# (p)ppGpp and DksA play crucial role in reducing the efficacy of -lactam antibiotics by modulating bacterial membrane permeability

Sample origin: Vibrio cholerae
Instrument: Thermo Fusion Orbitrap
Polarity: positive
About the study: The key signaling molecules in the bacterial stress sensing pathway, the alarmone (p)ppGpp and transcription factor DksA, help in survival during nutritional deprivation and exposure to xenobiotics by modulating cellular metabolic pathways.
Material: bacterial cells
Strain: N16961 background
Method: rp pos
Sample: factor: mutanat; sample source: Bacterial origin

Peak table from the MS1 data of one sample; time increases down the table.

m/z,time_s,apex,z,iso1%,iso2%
308.862,446,5.5e3,-,-,-
211.094,446,5.3e3,-,-,-
247.094,446,4.8e3,-,-,-
365.106,446,4.3e3,-,-,-
142.949,446,4.2e3,-,-,-
207.136,446,4.2e3,-,-,-
163.074,446,3.4e3,-,-,-
225.112,448,5.7e3,-,-,-
236.209,448,5.4e3,-,-,-
172.141,448,4.8e3,-,-,-
187.071,448,4.8e3,-,-,-
129.054,448,4.7e3,-,-,-
217.107,449,2.6e4,-,-,-
217.047,449,1.0e4,-,-,-
173.539,449,6.2e3,-,-,-
195.065,449,5.4e3,-,-,-
265.105,449,5.0e3,-,-,-
153.007,449,4.6e3,-,-,-
166.086,449,4.1e3,-,-,-
185.190,449,4.1e3,-,-,-
182.081,451,9.0e3,-,-,-
138.055,451,6.5e3,-,-,-
137.030,451,5.9e3,-,-,-
205.122,451,5.6e3,-,-,-
307.113,451,5.1e3,-,-,-
196.003,451,4.6e3,-,-,-
270.251,451,4.4e3,-,-,-
252.189,451,4.3e3,-,-,-
115.038,451,3.8e3,-,-,-
139.075,453,2.5e4,-,-,-
615.637,453,2.0e4,-,-,-
123.003,453,9.0e3,-,-,-
191.068,453,7.3e3,-,-,-
116.107,453,5.5e3,-,-,-
137.060,453,4.4e3,-,-,-
117.102,453,4.4e3,-,-,-
181.086,453,3.7e3,-,-,-
148.976,455,1.7e4,-,-,-
167.107,455,1.7e4,-,-,-
169.086,455,1.0e4,-,-,-
